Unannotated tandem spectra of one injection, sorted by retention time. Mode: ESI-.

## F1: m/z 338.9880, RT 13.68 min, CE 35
78.9577 <51>
96.9682 <100>
103.8734 <10>
141.8936 <11>
241.0109 <26>
246.2340 <11>
294.9104 <15>
320.8842 <13>

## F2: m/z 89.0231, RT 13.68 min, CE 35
54.0903 <6>
54.2330 <5>
55.1713 <5>
58.5035 <6>
59.0124 <19>
67.1766 <5>
74.9893 <100>
75.9606 <19>

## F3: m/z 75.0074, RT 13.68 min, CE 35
59.0122 <3>
68.8557 <3>
75.0073 <100>

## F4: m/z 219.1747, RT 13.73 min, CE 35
219.0792 <1>
219.1029 <1>
219.1402 <1>
219.1747 <100>
219.2198 <1>
219.2590 <1>

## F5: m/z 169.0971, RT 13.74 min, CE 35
78.9575 <7>
125.0957 <17>
142.1223 <9>
150.9375 <11>
169.0973 <100>

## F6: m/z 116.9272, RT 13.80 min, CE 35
59.0124 <2>
60.9917 <15>
72.9684 <6>
73.0281 <7>
74.9923 <3>
90.9701 <1>
99.9244 <18>
116.9272 <100>

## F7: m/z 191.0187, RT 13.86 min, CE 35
57.0333 <6>
85.0281 <26>
86.0316 <4>
87.0073 <83>
88.0103 <4>
101.0237 <3>
111.0075 <100>
112.0109 <18>
129.0184 <5>
150.9580 <4>
164.9383 <18>
191.0193 <5>

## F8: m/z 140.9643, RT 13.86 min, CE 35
74.9924 <100>
75.9932 <8>

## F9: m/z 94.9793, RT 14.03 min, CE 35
76.9686 <100>
94.9792 <66>

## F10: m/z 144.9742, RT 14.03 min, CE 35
56.9944 <100>
60.9917 <9>
62.0445 <4>
83.0489 <11>
100.9246 <6>
100.9841 <19>
101.0586 <12>
106.1077 <5>
123.0407 <5>

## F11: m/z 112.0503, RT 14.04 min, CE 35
52.0984 <5>
65.7526 <5>
68.9943 <45>
75.3386 <4>
112.0503 <100>

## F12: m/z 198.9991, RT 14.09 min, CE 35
58.9925 <21>
68.9943 <26>
78.9576 <5>
128.9955 <100>
146.9865 <14>
154.9589 <7>
176.9417 <3>

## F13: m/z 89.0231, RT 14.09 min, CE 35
65.9531 <2>
69.8950 <2>
73.0100 <4>
89.0230 <100>

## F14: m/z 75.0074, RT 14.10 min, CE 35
53.0374 <2>
54.7811 <2>
59.0125 <3>
63.0021 <2>
72.9918 <5>
75.0073 <100>

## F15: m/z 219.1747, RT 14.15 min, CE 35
78.9575 <1>
219.1747 <100>

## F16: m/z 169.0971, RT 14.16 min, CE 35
67.9436 <6>
78.9576 <28>
125.0952 <12>
150.9374 <13>
169.0970 <100>

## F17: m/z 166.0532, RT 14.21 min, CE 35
60.9916 <2>
68.9943 <11>
79.9559 <36>
80.9637 <3>
122.0313 <1>
122.9661 <6>
140.9767 <3>
166.0531 <100>

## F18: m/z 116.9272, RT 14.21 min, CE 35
59.0124 <1>
60.9917 <13>
72.9683 <5>
73.0281 <7>
74.9923 <3>
90.9700 <1>
99.9244 <20>
116.9271 <100>

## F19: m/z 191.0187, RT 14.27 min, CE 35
57.0331 <6>
67.0884 <5>
71.0121 <7>
73.0280 <5>
85.0281 <32>
87.0074 <94>
90.9698 <11>
94.9912 <6>
111.0075 <100>
112.0107 <16>
124.1597 <5>
129.0182 <12>
147.0287 <6>
150.1130 <6>
164.9383 <19>
191.0190 <6>

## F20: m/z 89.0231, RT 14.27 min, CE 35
56.0657 <6>
59.0124 <18>
71.0127 <8>
74.9894 <100>
75.9606 <16>

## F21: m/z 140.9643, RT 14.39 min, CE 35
74.9924 <100>
75.9933 <7>

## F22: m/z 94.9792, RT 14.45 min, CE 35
76.9686 <100>
94.9792 <64>

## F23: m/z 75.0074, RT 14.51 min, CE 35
72.9917 <5>
75.0073 <100>

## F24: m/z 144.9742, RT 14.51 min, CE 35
56.9944 <100>
60.9916 <14>
83.0487 <12>
100.9840 <16>
101.0591 <16>
129.9518 <5>

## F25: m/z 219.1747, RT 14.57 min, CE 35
78.9574 <1>
94.9919 <1>
219.1747 <100>

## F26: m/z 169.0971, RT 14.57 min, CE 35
78.9577 <7>
125.0957 <8>
131.1005 <6>
142.1226 <8>
142.8992 <6>
150.9365 <14>
165.8872 <7>
169.0970 <100>

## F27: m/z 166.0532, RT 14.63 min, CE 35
60.9917 <2>
68.9944 <10>
79.9559 <34>
80.9638 <3>
122.9662 <5>
140.9766 <4>
166.0531 <100>

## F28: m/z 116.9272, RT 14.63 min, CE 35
59.0124 <1>
60.9917 <20>
72.9683 <7>
73.0281 <8>
74.9923 <4>
85.9487 <1>
90.9704 <1>
99.9243 <17>
116.9272 <100>

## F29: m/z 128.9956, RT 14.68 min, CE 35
57.0330 <3>
58.9925 <66>
68.9944 <64>
85.0281 <8>
85.0645 <3>
126.9346 <3>
128.9955 <100>

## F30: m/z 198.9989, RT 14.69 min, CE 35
58.9925 <24>
68.9944 <25>
78.9576 <5>
128.9955 <100>
146.9864 <15>
154.9591 <8>

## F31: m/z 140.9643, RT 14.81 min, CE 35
74.9924 <100>
75.9932 <7>
140.9649 <3>

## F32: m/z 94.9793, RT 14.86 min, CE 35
76.9686 <100>
94.9792 <66>

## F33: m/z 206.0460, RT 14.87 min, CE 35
56.9943 <6>
74.9924 <18>
79.9558 <6>
140.9645 <8>
162.9582 <4>
166.0531 <100>
188.9388 <9>

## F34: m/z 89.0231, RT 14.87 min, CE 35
50.0255 <2>
60.9917 <2>
71.0124 <2>
73.0101 <5>
87.0071 <3>
89.0230 <100>

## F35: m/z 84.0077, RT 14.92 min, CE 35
51.6415 <72>
58.6091 <72>
61.2516 <70>
63.2967 <100>

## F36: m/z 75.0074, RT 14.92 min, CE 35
50.0072 <3>
54.1336 <3>
57.1200 <2>
71.4872 <3>
72.9916 <4>
75.0073 <100>

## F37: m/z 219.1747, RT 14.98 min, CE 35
219.0945 <1>
219.1747 <100>
219.1972 <1>
219.2106 <1>
219.2658 <1>

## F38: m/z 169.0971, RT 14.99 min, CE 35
61.9408 <5>
71.0125 <14>
72.0215 <5>
78.9576 <6>
142.1230 <7>
169.0974 <100>

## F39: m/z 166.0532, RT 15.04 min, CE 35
60.9917 <2>
68.9944 <12>
79.9559 <35>
80.9638 <3>
122.0314 <1>
122.9662 <7>
140.9769 <3>
166.0531 <100>

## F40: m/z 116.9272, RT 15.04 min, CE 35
59.0124 <1>
60.9917 <18>
72.9683 <8>
73.0280 <9>
74.9924 <3>
99.9244 <16>
116.9272 <100>

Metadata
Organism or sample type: Mus musculus
Instrument: Thermo Q Exactive Orbitrap
Study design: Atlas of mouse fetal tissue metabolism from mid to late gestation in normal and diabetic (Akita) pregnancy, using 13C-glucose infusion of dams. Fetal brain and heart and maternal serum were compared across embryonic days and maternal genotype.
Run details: material: fetal brain; time: embryonic day 18; treatment: 13C-glucose infusion of dam for 3 hours; genotype: wild type dam; health: normal pregnancy (euglycemic)
Data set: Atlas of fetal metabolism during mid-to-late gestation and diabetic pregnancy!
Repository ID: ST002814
